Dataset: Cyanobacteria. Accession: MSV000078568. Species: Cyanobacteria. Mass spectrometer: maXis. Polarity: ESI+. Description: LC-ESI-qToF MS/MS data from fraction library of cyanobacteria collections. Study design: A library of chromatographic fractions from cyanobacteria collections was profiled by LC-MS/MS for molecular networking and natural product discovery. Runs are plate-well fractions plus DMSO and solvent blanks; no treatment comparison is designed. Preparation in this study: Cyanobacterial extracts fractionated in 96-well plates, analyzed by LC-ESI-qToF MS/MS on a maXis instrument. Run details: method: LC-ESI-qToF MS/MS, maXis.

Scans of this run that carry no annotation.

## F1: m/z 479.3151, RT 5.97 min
> 30 %: 479.3133. ≤ 10 %: 477.3015 477.2511 423.3246 196.1662 229.1262 476.3059 441.3773 466.8558 137.0598 303.1689 476.2491 459.2199 413.2650 312.2070 381.1584 463.4991 432.2761 463.3491 472.3331 157.1050 177.0910.

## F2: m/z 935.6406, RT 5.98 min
> 30 %: 479.3091 480.3169. 10–30 %: 481.3132 477.2932. ≤ 10 %: 539.3267 451.1988 459.2640 935.6304 510.9206 366.2695 478.5422 191.1047 513.3392 527.2256 387.2401 229.0988 365.2076 478.2644 526.3029 753.2531 183.1122 335.1809.

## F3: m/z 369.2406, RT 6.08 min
> 30 %: 369.2401. 10–30 %: 367.2188 329.2417 123.1270 131.0905 261.1166 157.0937 173.0449 230.1488 207.1377 301.2420 169.0987 170.1173. ≤ 10 %: 109.0992 245.1812 322.1385 337.1918 137.9772 176.1533 307.2449 164.9832 286.9760.

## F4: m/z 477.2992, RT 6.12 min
> 30 %: 477.2983. ≤ 10 %: 475.3047 217.1992 441.3360 457.3309 458.3321 474.2885 456.8009 173.1339 439.3136 421.2686 277.1858 456.3067 110.9718 470.8163 217.1259 426.3054 231.1281 372.6967 267.2107 316.8770 474.8064.

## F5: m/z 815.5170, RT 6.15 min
> 30 %: 815.5135 477.2968 481.3277 359.2189. 10–30 %: 482.3328 478.2972 361.2354 387.2478 479.3137 363.2545 355.2377. ≤ 10 %: 360.2987 383.3529 447.2013 483.3484 535.3109 375.2481 423.3188 600.3151 454.3325 477.4203 259.1326.

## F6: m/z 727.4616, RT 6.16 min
> 30 %: 727.4566 725.2929. 10–30 %: 387.2462 281.1013 453.1737 381.1546 363.2761 389.2781. ≤ 10 %: 374.2348 367.1394 365.1732 407.2625 690.3243 224.1228 357.1662 549.2676 385.2345 219.2099 568.2069 363.2516 469.1979 289.1240.

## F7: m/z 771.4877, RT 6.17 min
> 30 %: 771.4838. ≤ 10 %: 406.2189 434.3076 463.1819 197.0797 229.0991 220.0446 432.2512 231.0976 437.2017 471.2479 319.2158 359.2239 493.2877 393.1211 163.0662 257.1341 317.2098 385.2338 492.1567 680.9025 213.1644.

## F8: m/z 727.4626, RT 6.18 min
> 30 %: 727.4561. 10–30 %: 725.2940 363.2506. ≤ 10 %: 387.2522 385.2283 391.2726 154.0502 491.2300 135.0818 403.2349 404.2758 565.1937 662.3195 348.1070 505.4155 247.1137 467.1912 365.2642 713.4658 206.0904 239.1140 386.2399.

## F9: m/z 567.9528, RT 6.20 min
> 30 %: 567.9500 565.9518. 10–30 %: 531.9748 495.9972 493.9942 533.9698 201.9920 529.9777. ≤ 10 %: 112.0238 168.0132 166.0185 532.9825 261.0626 203.9905 497.0013 272.0187 112.0773 299.0248 535.9734 135.1143 234.0490 495.0018.

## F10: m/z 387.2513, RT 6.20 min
> 30 %: 385.2343 387.2512. 10–30 %: 384.2404 180.0710 135.1143 147.0737 339.2413 384.2137. ≤ 10 %: 339.1838 151.1052 343.2176 175.1456 267.3082 312.0172 203.0362 291.1854 351.1662 145.0988 371.2686 197.0966 291.1107 304.1921.

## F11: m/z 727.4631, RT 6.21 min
> 30 %: 727.4587. ≤ 10 %: 363.2452 357.1664 364.2460 570.1587 648.8943 590.9749 188.1149 373.1938 261.1197 411.1881 287.1681 289.1411 725.5256 386.1951 407.2466 395.7102 676.3300 723.5219 191.1102 200.8951 361.2288.

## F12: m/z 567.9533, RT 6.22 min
> 30 %: 567.9507 565.9532. 10–30 %: 531.9741 493.9987 112.0206 495.9955 529.9764. ≤ 10 %: 533.9717 166.0185 203.9908 168.0145 497.9944 532.9746 325.0235 201.9945 496.9992 308.9759 530.9773 291.0434 534.9718.

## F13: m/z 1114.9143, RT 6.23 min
> 30 %: 567.9502 569.9479 565.9531 571.9438. 10–30 %: 531.9726 568.9512 495.9958 533.9718 570.9501 566.9523. ≤ 10 %: 497.9938 529.9743 493.9984 573.9414 532.9772 572.9470 535.9666 530.9771 534.9717.

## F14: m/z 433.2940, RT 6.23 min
> 30 %: 433.2923. ≤ 10 %: 431.2733 239.0967 359.2215 191.1047 334.3433 151.1467 233.1665 275.1515 345.1501 247.2358 391.1585 230.1245 133.1015 277.1756 414.3500 384.0820 173.1391 214.9873 206.7739 413.3068 121.0969.

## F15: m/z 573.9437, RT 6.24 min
> 30 %: 571.9456 570.9494. 10–30 %: 573.9430 535.9650 497.9929. ≤ 10 %: 205.9899 537.9631 112.0208 569.9356 499.9897 433.3402 532.9807 534.9758 362.9973 170.0150 497.0015 166.0164 304.9909 495.9936 535.8611.

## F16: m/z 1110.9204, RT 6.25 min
> 30 %: 567.9495 569.9472 565.9534. 10–30 %: 531.9722 568.9512 529.9758 533.9706 566.9536 571.9443 495.9960 570.9496. ≤ 10 %: 493.9989 532.9741 497.9934 530.9815.

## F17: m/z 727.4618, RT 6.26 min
> 30 %: 727.4562. 10–30 %: 386.3076. ≤ 10 %: 445.2368 387.2532 651.3991 211.1469 263.2079 725.3874 175.0772 337.2355 708.8486 387.3185 149.0547 410.2282 418.2566 563.7896 267.1260 493.2437 217.1141 415.2014 248.2070 292.1303.

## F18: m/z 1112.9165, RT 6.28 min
> 30 %: 567.9498 569.9443 565.9509. 10–30 %: 571.9410 529.9716 533.9645 497.9911 495.9969 531.9748 566.9476 570.9481 568.9547. ≤ 10 %: 494.0025 532.9730 535.9686 335.1956 310.9790 436.0377 534.9635 495.0059 422.0548 410.0430.

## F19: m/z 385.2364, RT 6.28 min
> 30 %: 385.2320 177.0507. 10–30 %: 217.1144 299.1653 329.2414 352.2039 177.0208 331.2393 383.2165 329.1021 383.2909 161.1277 214.9816 159.0730 292.7396 337.1754 95.0560 130.0727 235.1423 341.2496 121.0248 344.2747.

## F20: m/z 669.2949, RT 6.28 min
> 30 %: 669.2923 591.2610. 10–30 %: 592.2595 652.2863 581.2792 562.2562 505.2171 577.2377 651.2784 331.2101 239.1016. ≤ 10 %: 576.2339 609.2701 387.2560 563.2551 335.1912 530.2235 195.1067 260.1495 494.2523 593.2692 667.3777.

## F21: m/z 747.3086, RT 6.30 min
> 30 %: 747.3037 655.2565 656.2677. 10–30 %: 730.2955 388.2452 386.3010 569.2137 729.2974 657.2598 387.2458 686.2522 683.2568 684.2658. ≤ 10 %: 731.2993 561.2429 562.2526 249.2208 672.2560 367.1806 528.1814 575.2634 163.1172.

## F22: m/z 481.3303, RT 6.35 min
> 30 %: 481.3300. 10–30 %: 479.3133. ≤ 10 %: 478.3070 289.1475 449.0567 447.0647 175.1127 439.3359 448.0656 478.2378 443.3412 440.3167 278.1445 421.3065 261.0571 461.2939 419.2907 451.2672 479.5675 211.0633 357.1664 361.2369.

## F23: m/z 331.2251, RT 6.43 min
> 30 %: 331.2244. 10–30 %: 329.2465. ≤ 10 %: 297.1642 161.1364 185.1308 289.1410 219.0802 311.2360 309.1587 121.1030 199.1051 201.1640 298.1504 189.1634 213.1645 147.1186 202.1779 154.0923 165.0470 168.0573 257.1774 302.1649.

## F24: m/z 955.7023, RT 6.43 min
> 30 %: 497.3584 498.3601 481.3285. ≤ 10 %: 482.3349 499.3661.

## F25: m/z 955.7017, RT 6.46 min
> 30 %: 497.3590. 10–30 %: 498.3623 481.3213 483.3401 479.3122. ≤ 10 %: 389.1265 467.3411 394.3102 325.1569 461.2697 321.1106 468.3477 500.3485 177.1294 226.0699 499.4160 486.0875 483.0496 487.1324 513.3193 679.2216 354.1751.

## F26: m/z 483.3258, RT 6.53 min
> 30 %: 481.3260 483.3242. 10–30 %: 421.3174 441.3301 480.3076 464.3434 446.8304 464.8333 448.8141 447.3353 378.1613 193.0164 172.0882 461.2615. ≤ 10 %: 182.0476 415.2688 411.2855 259.1651 235.1517 310.1712 327.0835 455.3264.

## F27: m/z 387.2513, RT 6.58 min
> 30 %: 387.2499. 10–30 %: 241.1962 301.2110 147.1173. ≤ 10 %: 180.0738 385.2384 169.1034 185.1297 133.1000 107.0797 173.1340 209.1246 257.1217 341.2174 243.1629 268.1421 318.2462 319.1699 333.2455 148.9916 301.7155 346.1792.

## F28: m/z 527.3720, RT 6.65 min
> 30 %: 527.3715 509.3583. 10–30 %: 465.3362 510.3656 525.3472 466.3380 525.2967. ≤ 10 %: 511.3680 391.2261 508.3097 491.3456 493.3441 524.6067 467.3416 481.3285 477.3362 491.3059 494.3660 497.7677 506.2177 311.1872 300.1414.

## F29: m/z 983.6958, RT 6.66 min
> 30 %: 479.3124 480.3146 481.3291. 10–30 %: 527.3676 483.3381. ≤ 10 %: 525.3499 482.3239 475.2821 528.3715 478.2723 237.1826 426.3429 483.3975 510.3862 511.3984 476.2976 523.3402 509.3524 741.2484 261.1104 511.2675 253.1355.

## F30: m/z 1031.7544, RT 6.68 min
> 30 %: 527.3700. 10–30 %: 528.3753 509.3583. ≤ 10 %: 1031.7461 465.3311 510.3606 525.3566.

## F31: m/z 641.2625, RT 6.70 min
> 30 %: 641.2609. 10–30 %: 623.2490 563.2297 639.4005 564.2300. ≤ 10 %: 527.3675 624.2540 623.3041 625.2604 591.2296 440.2143 477.1867 586.2338 639.2756 565.2321 226.9476 487.1896 562.2505 363.2860 528.3585 591.7304 423.6511.

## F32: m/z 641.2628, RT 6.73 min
> 30 %: 641.2597 563.2275. 10–30 %: 591.2226 639.4055 592.2226 504.1887 582.2556 623.2454 564.2270 625.2507 606.4464 477.1846 484.2683 553.2437 580.2257. ≤ 10 %: 331.1851 242.0965 315.1683 550.2156 477.3296 535.1938 182.0717.

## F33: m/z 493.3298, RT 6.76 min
> 30 %: 493.3262. 10–30 %: 473.3641 307.2408 384.2191. ≤ 10 %: 219.2114 351.1181 451.2924 110.1056 134.1100 205.1205 461.3213 490.3225 471.2400 201.1606 249.1519 417.2726 458.3381 199.1614 288.9133 369.2164 95.0852 288.9418.

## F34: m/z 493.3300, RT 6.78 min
> 30 %: 493.3291. ≤ 10 %: 491.2997 417.2643 365.1598 473.3555 132.0916 165.1315 211.0920 248.1193 489.3840 128.1100 471.3434 490.2745 192.0966 372.1820 431.6519 185.0918 406.9618 134.1076 181.1624 201.1125 345.2392.

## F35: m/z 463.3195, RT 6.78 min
> 30 %: 463.3153. ≤ 10 %: 425.3389 407.3324 248.1350 401.7431 396.2015 444.3513 308.0610 206.1021 413.7632 461.3147 279.1528 285.2155 159.1107 305.2554 188.1122 205.1888 387.1816 173.1313 287.1413 312.2178 382.1735.

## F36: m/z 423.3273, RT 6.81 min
> 30 %: 423.3219 323.2346. 10–30 %: 215.1420 407.3281 157.1013 201.1268 147.1176 421.3049 189.1259 135.1159 187.1113 161.1384 203.1769 221.1967 293.2334 173.1223. ≤ 10 %: 325.2516 177.1232 213.1606 405.3149 225.1609 201.1604.

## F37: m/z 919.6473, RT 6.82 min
> 30 %: 479.3099 463.3168 464.3206 480.3131. 10–30 %: 481.3272 483.3438 465.3244 677.9732. ≤ 10 %: 482.3402 182.0957 418.2107 466.3347 364.2624 305.2343 387.2480 465.3692 181.0926 636.8822 789.9882 388.3101 419.2177 477.2979.

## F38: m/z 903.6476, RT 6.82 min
> 30 %: 463.3178 464.3229. 10–30 %: 465.3325. ≤ 10 %: 903.6520 466.3315 483.3403 467.3521.

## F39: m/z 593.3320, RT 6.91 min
> 30 %: 593.3289 315.1586. 10–30 %: 321.1803 185.1456 334.0736 266.0468. ≤ 10 %: 242.0402 130.0203 173.1048 229.0747 401.2438 590.4370 157.0984 226.0694 316.1669 575.3495 309.2052 386.1281 483.2691 318.2134 325.1849 572.2936.

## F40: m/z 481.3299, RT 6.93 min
> 30 %: 481.3269. 10–30 %: 479.3161 406.3191. ≤ 10 %: 131.0960 165.1312 209.0408 139.0850 78.9398 197.1355 332.2575 195.1037 275.1580 360.1286 433.1991 437.2764 299.0728 355.2241 199.1133 239.1324 301.7980 307.2088 317.9581.

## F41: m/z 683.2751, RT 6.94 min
> 30 %: 683.2709 596.2576 582.2324 591.2603. 10–30 %: 363.2872 579.2566 666.2985 681.4092 523.1925 505.2239 681.2418 651.3477 568.2670 592.2643 605.2256 567.2486 564.2392 576.2139 248.8907 597.2609 603.1563 265.1356.

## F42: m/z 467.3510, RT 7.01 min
> 30 %: 467.3473. 10–30 %: 465.3302 464.3202. ≤ 10 %: 323.2350 431.2935 125.0940 449.2701 407.3240 437.2974 410.2925 267.9984 430.2095 227.1662 189.1288 454.3664 278.2070 459.1089 449.8469 402.2375 423.2582 323.0390 461.2179.

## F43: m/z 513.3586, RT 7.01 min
> 30 %: 511.3765. 10–30 %: 513.3592 360.9260. ≤ 10 %: 478.0597 150.1378 511.0688 489.3791 437.2682 242.1581 107.0817 295.2236 316.0305 153.0858 168.1320 231.2065 307.2473 473.3370 129.0532 502.3226 494.3277 227.1872 295.1278.

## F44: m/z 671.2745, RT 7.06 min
> 30 %: 671.2690. 10–30 %: 521.2199 584.2574 653.2581 483.1970 593.2381 594.2355 511.1976. ≤ 10 %: 568.2663 625.2592 569.2335 567.2596 510.1910 522.2238 539.2644 469.1780 439.2097 511.2271 540.2671 520.2138 570.2455 585.2640.

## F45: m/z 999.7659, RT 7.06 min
> 30 %: 511.3756 512.3760. 10–30 %: 513.3790. ≤ 10 %: 999.7604.

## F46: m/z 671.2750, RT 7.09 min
> 30 %: 671.2700. 10–30 %: 521.2164 510.1900 653.2588 483.2001 440.2173 539.2649 567.2656 439.2141 584.2598 511.2011 596.2407 569.2304 349.1922 464.2320 612.2620 568.2625 540.2668 441.2213 566.2370 626.2745 611.2344.

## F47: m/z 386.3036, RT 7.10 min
> 30 %: 386.3019. 10–30 %: 307.1312 135.0528 309.1719 291.1649. ≤ 10 %: 256.0089 279.2172 383.2604 384.2587 195.1066 309.1411 100.0764 183.1098 361.2022 113.0952 255.0894 292.1650 333.2634 122.0911 282.3085 181.0578 251.1914.

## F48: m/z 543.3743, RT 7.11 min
> 30 %: 291.1631 309.1742. 10–30 %: 292.1675 543.3677 310.1750. ≤ 10 %: 541.3287 465.3294.

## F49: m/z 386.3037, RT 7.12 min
> 30 %: 386.3025. 10–30 %: 135.0512 307.1402 134.1189. ≤ 10 %: 384.2052 122.0999 133.9830 305.2376 136.8921 220.0800 308.1335 179.0681 258.1595 305.1125 165.1594 120.8496 194.0793 223.1465 292.1607 195.0592 271.0599 324.1381.

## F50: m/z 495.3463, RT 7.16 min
> 30 %: 495.3437. ≤ 10 %: 493.2950 493.3323 419.2889 479.3572 463.3120 432.4000 314.1228 335.2062 417.7314 353.2363 271.0762 296.1407 432.1724 275.2141 325.2139 460.2865 468.8271 337.2169 369.2692 469.3401 135.1142.

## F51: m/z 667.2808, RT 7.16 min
> 30 %: 667.2770 589.2458. 10–30 %: 533.2189 590.2487 345.2369 649.2639 579.2314 664.4600 543.1996 375.2171 618.2447 635.2527 546.2211 607.2617 521.2286 626.8910 344.1081 529.1602 379.2488 580.2567 517.2275 650.2714.

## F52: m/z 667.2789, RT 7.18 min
> 30 %: 667.2706 589.2482. 10–30 %: 533.2178 590.2476 561.2480 649.2592 650.2584 561.2014 516.2064 617.2317 490.1936 480.2348 493.2193 591.2427. ≤ 10 %: 609.2617 503.1998 534.2310 663.4517 165.1363 579.2595 177.1185 608.2533.

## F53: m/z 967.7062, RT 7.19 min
> 30 %: 495.3448 496.3475. 10–30 %: 498.3621. ≤ 10 %: 499.3427 465.3282 495.4194 496.4618 487.1974 572.2366 318.9382 447.2164 369.2461 700.1264 191.0929 437.3096 604.3351 323.1139 133.9000 269.1136 498.2727 711.2767 905.3049.

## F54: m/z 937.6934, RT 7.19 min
> 30 %: 495.3424 465.3309 496.3467. 10–30 %: 466.3377 497.3488. ≤ 10 %: 937.6928 226.9471 462.3200.

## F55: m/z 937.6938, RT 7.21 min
> 30 %: 495.3402 465.3321 496.3461 466.3306. 10–30 %: 497.3532 483.3660 479.2982. ≤ 10 %: 585.2361 481.3265 467.3423 479.3492 480.3307 642.2575 147.0061 205.1059 369.6673 493.3497 723.6771 626.2586 496.2672 615.1864 226.9473.

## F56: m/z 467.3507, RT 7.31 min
> 30 %: 465.3315 467.3504. 10–30 %: 195.1150 464.3218. ≤ 10 %: 424.3372 109.0285 218.1094 407.3167 387.2989 455.8527 297.2207 438.7888 230.9162 282.7569 339.2340 451.3568 464.7812 305.2309 307.1951 353.8678 452.3603 139.1109.

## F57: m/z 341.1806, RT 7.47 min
> 30 %: 341.1768. 10–30 %: 166.0267. ≤ 10 %: 306.1845 228.1003 292.6852 187.0437 295.1521 159.0078 119.0232 143.1064 265.1100 297.0871 245.1002 331.1959 124.9846 299.1937 104.9975 167.0449 295.1042 312.1299 153.0195 171.0271.

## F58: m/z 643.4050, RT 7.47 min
> 30 %: 341.1783. 10–30 %: 342.1849 641.3848. ≤ 10 %: 319.2195 347.1945 375.1945 505.2416 340.9666 576.2200 641.2575 194.1183 203.0335 244.0357 317.1748 145.1061 171.1156 583.2385 415.2178 637.2493 295.1555 363.1683 471.3089.

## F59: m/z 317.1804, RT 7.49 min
> 30 %: 317.1779. 10–30 %: 174.1385. ≤ 10 %: 153.0221 110.9795 243.2126 278.1876 111.9848 145.1037 147.1181 171.1183 195.1430 124.0475 109.1013 165.0523 167.0358 315.2240 231.1343 150.0917 154.0307 206.1165 105.0710 133.1024.

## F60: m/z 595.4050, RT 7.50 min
> 30 %: 317.1790. 10–30 %: 318.1825 335.1898. ≤ 10 %: 336.1916.

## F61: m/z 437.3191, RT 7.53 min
> 30 %: 317.1786 279.2293. 10–30 %: 335.1880 318.1813 280.2331 237.1815 435.3129 405.3149 183.1151 422.3110 423.3174 213.1385 421.3090 180.1512 243.2125 372.2627 163.0435 179.1456. ≤ 10 %: 121.0990 238.1427 357.3359 99.0597.

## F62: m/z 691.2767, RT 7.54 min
> 30 %: 691.2747. 10–30 %: 618.2405 317.1762 689.2853 662.2657 585.2028 279.2408 601.2396 661.2711 517.2309 617.2387 647.2966 97.1005. ≤ 10 %: 252.1388 613.2589 645.2307 663.2732 688.3965 446.2370 490.2385 505.2460 247.1328.

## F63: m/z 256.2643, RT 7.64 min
> 30 %: 256.2637. ≤ 10 %: 102.0908 238.1826 133.1000 227.2654 198.1196 117.9746 130.1250 194.1322 95.0813 131.1268 234.0845 237.1926 93.9204 115.9621 179.9589 143.0897 214.9262 226.1297 249.1427 200.2019 91.0533.
